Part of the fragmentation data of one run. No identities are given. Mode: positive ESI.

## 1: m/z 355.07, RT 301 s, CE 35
354.91 ... 8
339.01 ... 4
337.88 ... 6
336.86 ... 55
326.85 ... 2
318.80 ... 4
311.03 ... 3
297.10 ... 3
284.82 ... 11
269.12 ... 2
267.01 ... 100
261.01 ... 4

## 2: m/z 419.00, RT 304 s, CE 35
418.81 ... 9
403.06 ... 13
401.93 ... 4
400.95 ... 100
398.87 ... 4
390.53 ... 3
382.78 ... 5
375.76 ... 2
374.57 ... 8
372.90 ... 4
356.73 ... 2
328.95 ... 4
325.08 ... 3

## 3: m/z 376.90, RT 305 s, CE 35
377.03 ... 6
359.94 ... 3
358.74 ... 100
357.21 ... 3
348.94 ... 3
341.11 ... 2
339.02 ... 2
333.89 ... 2
333.01 ... 2
299.03 ... 5
280.90 ... 19

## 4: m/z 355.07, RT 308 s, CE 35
354.95 ... 6
339.05 ... 5
338.02 ... 4
336.84 ... 58
334.75 ... 3
326.93 ... 3
318.89 ... 3
317.03 ... 2
284.95 ... 13
266.98 ... 100

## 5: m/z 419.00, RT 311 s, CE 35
418.81 ... 9
403.07 ... 13
401.96 ... 6
400.92 ... 100
400.08 ... 5
390.83 ... 2
383.76 ... 2
382.94 ... 4
374.90 ... 7
330.01 ... 3
329.35 ... 2
325.00 ... 2

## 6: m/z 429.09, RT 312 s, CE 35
428.72 ... 12
411.86 ... 16
410.88 ... 100
408.84 ... 3
401.77 ... 3
400.93 ... 5
393.83 ... 3
392.77 ... 11
390.84 ... 2
387.87 ... 2
384.89 ... 8
374.78 ... 7
372.02 ... 3
370.93 ... 2
358.73 ... 8
357.98 ... 3
356.24 ... 3
341.07 ... 61
334.86 ... 2
332.76 ... 2
325.34 ... 2

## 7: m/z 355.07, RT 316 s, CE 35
354.79 ... 7
339.12 ... 2
337.77 ... 2
336.85 ... 55
326.71 ... 2
311.78 ... 4
310.92 ... 4
310.06 ... 2
309.16 ... 2
284.91 ... 13
266.99 ... 100

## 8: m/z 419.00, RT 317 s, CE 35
418.69 ... 9
402.94 ... 12
401.90 ... 5
400.86 ... 100
390.84 ... 2
382.83 ... 5
375.65 ... 3
374.78 ... 5
373.78 ... 3
324.80 ... 2

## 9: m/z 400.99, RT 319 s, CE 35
400.62 ... 10
387.13 ... 3
385.97 ... 23
384.96 ... 100
383.86 ... 11
382.89 ... 71
382.23 ... 8
381.28 ... 3
373.88 ... 2
364.99 ... 2
362.89 ... 3
358.97 ... 2
356.66 ... 2
306.94 ... 5

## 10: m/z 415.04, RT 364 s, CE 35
414.80 ... 15
398.89 ... 5
397.79 ... 10
396.84 ... 100
394.61 ... 2
387.08 ... 3
378.97 ... 10
373.34 ... 2
371.96 ... 3
370.77 ... 5
368.78 ... 4
346.57 ... 3
344.93 ... 6
343.95 ... 2
326.94 ... 63
321.14 ... 2
302.29 ... 3

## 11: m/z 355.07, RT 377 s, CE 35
354.83 ... 11
339.08 ... 4
337.88 ... 4
336.85 ... 47
318.86 ... 3
312.04 ... 3
310.88 ... 3
284.97 ... 10
266.99 ... 100

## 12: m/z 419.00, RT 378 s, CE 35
418.87 ... 8
402.90 ... 8
401.78 ... 3
400.88 ... 100
398.95 ... 3
383.03 ... 3
374.92 ... 4
330.00 ... 3

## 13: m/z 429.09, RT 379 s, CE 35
428.80 ... 17
411.92 ... 14
410.82 ... 100
409.03 ... 5
401.92 ... 4
393.16 ... 5
392.34 ... 6
387.80 ... 5
385.33 ... 3
384.54 ... 4
374.91 ... 13
359.01 ... 3
358.13 ... 4
341.00 ... 60
313.93 ... 2

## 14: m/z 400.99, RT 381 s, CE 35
400.93 ... 9
386.07 ... 25
385.02 ... 100
383.80 ... 6
382.84 ... 70
382.11 ... 12
364.82 ... 4
359.86 ... 3
356.78 ... 3
355.83 ... 2
341.05 ... 2

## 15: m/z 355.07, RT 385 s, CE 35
354.78 ... 7
339.01 ... 3
337.98 ... 3
336.93 ... 60
334.99 ... 2
326.84 ... 4
318.75 ... 2
310.88 ... 3
285.00 ... 14
266.98 ... 100

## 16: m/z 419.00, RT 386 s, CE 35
418.63 ... 7
402.99 ... 10
401.89 ... 9
400.82 ... 100
398.65 ... 2
383.04 ... 4
374.78 ... 3
330.04 ... 5

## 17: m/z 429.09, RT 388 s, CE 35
429.00 ... 11
411.70 ... 13
410.76 ... 100
409.10 ... 5
400.64 ... 4
393.70 ... 3
392.82 ... 8
387.60 ... 4
385.71 ... 6
384.87 ... 11
374.80 ... 10
365.65 ... 2
358.16 ... 3
341.11 ... 53
334.87 ... 3

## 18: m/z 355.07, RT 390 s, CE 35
354.81 ... 9
339.06 ... 2
337.84 ... 4
336.81 ... 64
326.75 ... 3
318.89 ... 4
312.02 ... 2
311.01 ... 7
284.95 ... 15
267.01 ... 100

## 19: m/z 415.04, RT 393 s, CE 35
414.73 ... 19
399.01 ... 6
397.97 ... 7
396.84 ... 100
394.87 ... 4
386.91 ... 4
378.92 ... 8
376.92 ... 4
372.00 ... 4
370.79 ... 6
370.06 ... 2
369.00 ... 2
356.46 ... 3
354.93 ... 2
346.94 ... 2
345.09 ... 3
344.38 ... 4
327.02 ... 71

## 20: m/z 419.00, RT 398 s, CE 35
418.86 ... 6
403.12 ... 13
401.99 ... 9
400.89 ... 100
398.74 ... 3
391.07 ... 4
389.42 ... 2
382.79 ... 2
374.95 ... 3
360.64 ... 2
338.96 ... 2

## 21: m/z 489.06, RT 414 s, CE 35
471.93 ... 12
470.99 ... 36
470.19 ... 17
469.15 ... 6
456.90 ... 5
453.80 ... 15
452.79 ... 16
447.86 ... 3
445.97 ... 6
445.03 ... 8
432.04 ... 7
428.74 ... 6
418.78 ... 8
418.04 ... 5
414.34 ... 8
410.01 ... 3
401.01 ... 100
396.97 ... 4
395.43 ... 3
393.50 ... 5
392.52 ... 8
389.46 ... 4
381.47 ... 4
352.14 ... 5
345.24 ... 7
316.81 ... 5
298.81 ... 5
197.03 ... 7

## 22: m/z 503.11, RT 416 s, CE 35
503.09 ... 7
485.73 ... 13
484.53 ... 55
482.10 ... 5
474.90 ... 4
472.26 ... 2
467.93 ... 8
467.15 ... 16
457.00 ... 11
451.63 ... 3
446.53 ... 3
445.02 ... 9
439.88 ... 3
428.37 ... 4
415.32 ... 17
396.34 ... 3
387.95 ... 5
376.28 ... 2
341.04 ... 8
311.07 ... 2
298.84 ... 5
281.03 ... 100
273.15 ... 3
265.26 ... 4
221.19 ... 6

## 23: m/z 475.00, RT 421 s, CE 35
460.27 ... 4
459.00 ... 48
457.01 ... 100
456.35 ... 68
447.01 ... 12
439.13 ... 8
438.23 ... 4
437.41 ... 3
436.80 ... 17
433.62 ... 7
431.75 ... 5
429.00 ... 5
416.96 ... 5
411.00 ... 4
397.09 ... 6
387.39 ... 6
378.77 ... 5
376.91 ... 10
375.07 ... 17
345.35 ... 4
320.24 ... 4
317.13 ... 17
311.18 ... 9
310.37 ... 6
307.67 ... 3
303.93 ... 6
197.19 ... 7

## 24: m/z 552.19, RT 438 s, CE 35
542.55 ... 3
534.96 ... 15
534.03 ... 40
533.20 ... 14
531.69 ... 3
515.77 ... 6
513.99 ... 3
508.80 ... 5
507.52 ... 6
495.65 ... 3
493.18 ... 3
492.13 ... 5
488.88 ... 3
484.01 ... 6
471.17 ... 5
468.95 ... 3
466.79 ... 8
449.01 ... 4
433.14 ... 2
420.52 ... 3
414.40 ... 3
406.23 ... 100
401.33 ... 3
389.15 ... 3
388.14 ... 5
349.18 ... 15
244.20 ... 4
203.10 ... 6

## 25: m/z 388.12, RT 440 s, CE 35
387.99 ... 9
370.89 ... 3
370.17 ... 52
369.38 ... 16
358.24 ... 9
351.93 ... 7
345.01 ... 4
343.77 ... 4
342.00 ... 7
331.08 ... 3
330.11 ... 4
329.31 ... 4
327.97 ... 4
324.10 ... 4
316.89 ... 3
307.87 ... 4
300.16 ... 2
286.31 ... 2
272.00 ... 2
267.16 ... 2
257.93 ... 2
244.13 ... 8
227.94 ... 2
226.01 ... 68
208.06 ... 100
203.05 ... 33
197.11 ... 2
185.11 ... 5

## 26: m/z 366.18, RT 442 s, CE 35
350.04 ... 5
349.07 ... 22
348.07 ... 100
332.32 ... 5
331.22 ... 5
330.30 ... 5
322.04 ... 2
305.12 ... 5
304.16 ... 4
290.18 ... 2
280.88 ... 2
218.92 ... 3
204.10 ... 10
168.12 ... 2
137.97 ... 3

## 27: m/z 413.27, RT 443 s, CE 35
413.16 ... 6
395.92 ... 26
394.94 ... 100
393.02 ... 4
390.47 ... 6
386.41 ... 11
385.27 ... 6
384.51 ... 7
378.98 ... 5
378.08 ... 7
377.23 ... 27
369.06 ... 6
366.83 ... 11
356.17 ... 4
354.82 ... 8
353.13 ... 11
343.13 ... 4
342.31 ... 5
329.10 ... 4
327.61 ... 8
324.99 ... 23
317.29 ... 5
301.14 ... 51
299.35 ... 4
283.47 ... 4
267.13 ... 4
226.14 ... 8
165.12 ... 6

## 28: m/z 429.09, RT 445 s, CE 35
412.02 ... 8
410.82 ... 35
400.86 ... 2
396.53 ... 4
395.35 ... 3
394.02 ... 3
392.96 ... 6
390.77 ... 4
384.93 ... 8
383.14 ... 5
371.03 ... 3
364.05 ... 2
358.85 ... 4
358.10 ... 7
354.94 ... 8
345.00 ... 7
342.43 ... 2
340.99 ... 100
328.02 ... 4
322.67 ... 3
313.02 ... 3
301.38 ... 5
297.17 ... 4
280.76 ... 3
255.00 ... 2
244.11 ... 3
242.98 ... 3

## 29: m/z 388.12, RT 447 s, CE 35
388.13 ... 9
370.99 ... 31
369.98 ... 67
368.93 ... 13
353.14 ... 4
351.99 ... 9
345.08 ... 9
343.84 ... 6
342.11 ... 5
330.07 ... 6
329.46 ... 4
328.28 ... 6
317.20 ... 7
315.94 ... 7
314.21 ... 4
308.02 ... 11
302.88 ... 7
300.63 ... 4
298.07 ... 8
289.94 ... 8
275.47 ... 3
272.94 ... 4
271.81 ... 5
226.88 ... 4
226.03 ... 76
208.05 ... 100
203.10 ... 26
185.07 ... 4

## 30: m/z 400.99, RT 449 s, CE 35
400.65 ... 10
386.68 ... 3
385.96 ... 28
385.00 ... 100
383.99 ... 14
382.82 ... 56
382.06 ... 17
381.09 ... 4
368.96 ... 3
364.46 ... 4
359.87 ... 3
356.82 ... 5
320.65 ... 2
312.88 ... 2
307.02 ... 29
306.27 ... 2
287.02 ... 4
264.87 ... 2

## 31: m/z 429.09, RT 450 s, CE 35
414.78 ... 2
412.02 ... 13
410.78 ... 93
403.20 ... 3
400.75 ... 3
396.85 ... 2
392.77 ... 2
388.12 ... 3
385.12 ... 10
380.42 ... 2
369.91 ... 3
369.12 ... 2
359.06 ... 3
358.32 ... 6
341.01 ... 100
339.50 ... 2
335.87 ... 6
334.78 ... 18
331.19 ... 2
317.75 ... 3
314.92 ... 14
310.40 ... 2

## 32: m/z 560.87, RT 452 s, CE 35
560.79 ... 8
543.78 ... 10
542.93 ... 100
541.94 ... 27
532.27 ... 8
520.04 ... 8
519.10 ... 8
516.99 ... 20
516.18 ... 22
515.49 ... 9
500.09 ... 6
499.27 ... 6
493.02 ... 5
484.72 ... 9
479.59 ... 7
467.03 ... 45
466.01 ... 8
460.82 ... 6
449.07 ... 5
446.92 ... 32
445.93 ... 40
442.53 ... 5
427.57 ... 8
424.80 ... 22
424.03 ... 12
388.95 ... 5
380.91 ... 5
336.09 ... 5

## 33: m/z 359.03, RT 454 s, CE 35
359.12 ... 4
341.94 ... 3
340.88 ... 100
338.87 ... 3
337.84 ... 2
327.10 ... 8
316.95 ... 3
315.00 ... 3
288.54 ... 3
287.12 ... 3
271.11 ... 7
269.89 ... 3
267.95 ... 2
265.04 ... 12

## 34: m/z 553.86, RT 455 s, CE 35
552.11 ... 5
536.88 ... 10
535.84 ... 100
534.96 ... 45
526.09 ... 8
524.15 ... 7
521.71 ... 5
511.99 ... 7
509.91 ... 12
509.03 ... 7
507.94 ... 5
492.74 ... 4
490.88 ... 7
477.38 ... 4
471.99 ... 7
467.19 ... 7
465.24 ... 5
460.54 ... 5
459.83 ... 17
458.92 ... 20
457.72 ... 6
439.88 ... 24
438.85 ... 24
417.08 ... 5
416.05 ... 6
361.04 ... 7
324.99 ... 4
158.98 ... 5

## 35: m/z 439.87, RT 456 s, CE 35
439.78 ... 13
423.87 ... 31
422.88 ... 100
421.90 ... 98
421.23 ... 8
414.84 ... 5
413.03 ... 5
411.96 ... 8
399.91 ... 9
397.08 ... 14
395.95 ... 15
395.30 ... 7
381.32 ... 9
379.01 ... 6
363.13 ... 4
355.12 ... 7
353.68 ... 5
347.02 ... 18
346.28 ... 14
345.40 ... 8
344.02 ... 6
339.09 ... 4
337.81 ... 4
326.87 ... 20
325.88 ... 9
318.10 ... 5
304.87 ... 7
158.91 ... 63

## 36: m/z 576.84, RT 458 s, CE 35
576.87 ... 16
560.27 ... 26
559.18 ... 96
558.27 ... 100
557.29 ... 8
556.44 ... 8
533.10 ... 18
532.38 ... 20
517.09 ... 7
514.05 ... 8
489.90 ... 8
489.10 ... 7
483.98 ... 8
483.01 ... 26
482.37 ... 14
480.86 ... 14
480.12 ... 10
462.93 ... 31
461.94 ... 38
453.08 ... 6
449.32 ... 12
440.96 ... 32
440.24 ... 30
414.59 ... 5
394.65 ... 12
384.14 ... 10
378.78 ... 13
328.10 ... 7

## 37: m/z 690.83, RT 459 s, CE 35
690.90 ... 18
681.45 ... 16
673.01 ... 48
672.18 ... 100
671.01 ... 13
662.62 ... 13
653.92 ... 17
646.94 ... 41
646.01 ... 12
641.84 ... 17
629.13 ... 13
611.35 ... 13
601.09 ... 32
599.10 ... 19
596.86 ... 66
596.19 ... 48
594.84 ... 23
587.02 ... 17
576.93 ... 64
576.05 ... 37
574.94 ... 21
557.63 ... 28
554.90 ... 76
554.21 ... 30
542.49 ... 12
536.11 ... 13
462.86 ... 18
447.03 ... 12

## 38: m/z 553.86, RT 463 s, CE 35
537.05 ... 24
535.92 ... 100
535.14 ... 48
526.18 ... 8
524.33 ... 9
517.20 ... 8
512.47 ... 6
511.13 ... 6
510.07 ... 8
495.87 ... 6
495.26 ... 8
493.32 ... 6
491.10 ... 7
464.97 ... 7
460.12 ... 21
458.93 ... 31
457.08 ... 12
450.34 ... 9
439.93 ... 58
438.89 ... 31
427.20 ... 7
421.90 ... 6
418.06 ... 15
417.08 ... 37
365.80 ... 7
365.06 ... 7
207.13 ... 9
158.85 ... 34

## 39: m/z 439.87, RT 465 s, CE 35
439.66 ... 15
423.85 ... 22
422.80 ... 100
421.82 ... 56
413.10 ... 3
408.88 ... 6
399.81 ... 8
398.76 ... 6
397.93 ... 4
397.07 ... 10
395.86 ... 8
381.78 ... 5
378.30 ... 3
377.00 ... 5
375.73 ... 4
369.05 ... 4
360.95 ... 4
359.06 ... 3
357.78 ... 5
354.12 ... 4
347.05 ... 18
345.86 ... 15
339.95 ... 3
326.86 ... 23
325.73 ... 15
318.08 ... 3
305.02 ... 7
158.95 ... 54

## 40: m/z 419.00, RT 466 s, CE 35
418.78 ... 3
402.98 ... 26
401.98 ... 7
400.99 ... 100
400.24 ... 9
399.09 ... 3
389.13 ... 3
387.89 ... 4
387.00 ... 3
359.12 ... 2
331.01 ... 2
330.12 ... 5
324.88 ... 24
324.00 ... 6
321.54 ... 2
305.02 ... 3
303.86 ... 2
294.24 ... 2
281.78 ... 2

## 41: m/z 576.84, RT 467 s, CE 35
561.02 ... 10
559.92 ... 27
559.04 ... 100
558.03 ... 49
540.43 ... 14
532.71 ... 33
531.23 ... 8
530.39 ... 7
526.87 ... 9
521.02 ... 12
514.37 ... 13
487.16 ... 10
483.27 ... 12
482.55 ... 15
481.87 ... 11
480.03 ... 7
462.96 ... 45
462.11 ... 38
461.35 ... 6
453.61 ... 6
446.04 ... 6
440.87 ... 11
439.91 ... 30
436.73 ... 6
425.33 ... 6
354.99 ... 6
253.03 ... 10
249.02 ... 8

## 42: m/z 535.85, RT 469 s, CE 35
535.87 ... 3
521.06 ... 4
519.93 ... 10
518.88 ... 22
517.87 ... 36
516.95 ... 12
515.96 ... 3
491.29 ... 3
441.87 ... 9
441.07 ... 6
439.81 ... 36
438.82 ... 9
421.85 ... 100
420.88 ... 15
388.16 ... 2
387.06 ... 2

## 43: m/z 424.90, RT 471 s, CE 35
424.71 ... 2
407.98 ... 6
406.98 ... 25
405.98 ... 25
387.60 ... 2
383.77 ... 4
381.02 ... 3
379.83 ... 9
352.68 ... 2
352.04 ... 3
330.96 ... 19
329.21 ... 2
310.93 ... 3
289.19 ... 6
158.94 ... 100

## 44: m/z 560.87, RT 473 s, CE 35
560.79 ... 9
543.69 ... 20
542.99 ... 100
542.20 ... 58
531.10 ... 9
530.16 ... 6
517.44 ... 13
515.99 ... 6
499.28 ... 8
491.00 ... 9
488.98 ... 8
474.73 ... 6
467.01 ... 37
466.36 ... 52
464.94 ... 18
461.73 ... 8
461.01 ... 6
460.29 ... 6
455.92 ... 6
446.93 ... 15
445.94 ... 11
424.97 ... 19
424.02 ... 15
401.02 ... 6
395.74 ... 7
384.43 ... 9
295.03 ... 7
279.67 ... 9

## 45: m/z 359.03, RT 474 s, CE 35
358.97 ... 5
343.32 ... 4
342.55 ... 3
341.08 ... 100
340.42 ... 11
339.13 ... 3
327.07 ... 2
316.11 ... 2
314.95 ... 6
313.66 ... 5
270.99 ... 8
270.05 ... 12
269.15 ... 7
268.14 ... 2
265.34 ... 3
264.72 ... 5
228.81 ... 4

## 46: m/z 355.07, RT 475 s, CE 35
354.88 ... 2
339.17 ... 6
338.17 ... 2
336.94 ... 10
336.17 ... 2
284.94 ... 14
266.99 ... 100
261.05 ... 3

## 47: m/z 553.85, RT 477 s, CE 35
553.53 ... 19
536.96 ... 38
535.65 ... 100
534.69 ... 60
527.23 ... 9
523.12 ... 9
518.31 ... 9
510.15 ... 13
509.31 ... 20
492.01 ... 14
487.00 ... 8
481.38 ... 17
478.95 ... 8
476.01 ... 7
465.16 ... 15
459.87 ... 38
459.15 ... 43
457.11 ... 22
439.92 ... 37
438.78 ... 22
416.87 ... 21
409.02 ... 7
394.51 ... 9
391.35 ... 10
365.52 ... 8
364.77 ... 9
226.20 ... 8
159.03 ... 60

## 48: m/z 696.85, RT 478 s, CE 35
679.52 ... 5
678.68 ... 17
652.79 ... 3
636.66 ... 2
622.20 ... 2
602.44 ... 2
585.10 ... 3
582.99 ... 12
581.95 ... 5
560.93 ... 100
560.30 ... 19
301.15 ... 3

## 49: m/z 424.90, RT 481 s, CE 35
424.89 ... 3
407.92 ... 6
407.01 ... 47
405.82 ... 10
380.97 ... 8
379.92 ... 5
378.95 ... 2
361.28 ... 3
344.78 ... 2
331.00 ... 30
330.00 ... 6
329.04 ... 3
310.92 ... 11
309.91 ... 3
296.06 ... 2
287.98 ... 3
258.11 ... 3
158.95 ... 100

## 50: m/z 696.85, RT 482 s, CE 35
679.61 ... 2
678.80 ... 6
677.72 ... 2
664.86 ... 2
661.18 ... 3
602.93 ... 3
602.33 ... 2
583.03 ... 11
582.12 ... 4
560.92 ... 100
559.78 ... 5
489.33 ... 2

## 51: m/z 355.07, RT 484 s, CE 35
339.14 ... 5
336.86 ... 14
284.78 ... 12
266.98 ... 100

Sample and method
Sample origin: Homo sapiens
Mass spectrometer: Thermo LTQ XL
Preparation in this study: Sweat pooled, frozen, lyophilized; SDS-PAGE in 2 gels (175 ug peptides or 2 ug protein), slices excised, in-gel digested, reversed-phase nanoLC-MS/MS (Easy-Spray PepMap) on LTQ XL.
Study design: In-gel proteomic characterization of pooled exercise-induced sweat to deepen coverage of the sweat protein content. Pooled sweat was separated on two SDS-PAGE gels with different loading (peptide-based vs protein-based), and gel slices were analysed.
This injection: material: sweat; method: gel loaded with 175ug_Peptide; treatment: exercise on treadmill; fraction: gel slice 4
Project: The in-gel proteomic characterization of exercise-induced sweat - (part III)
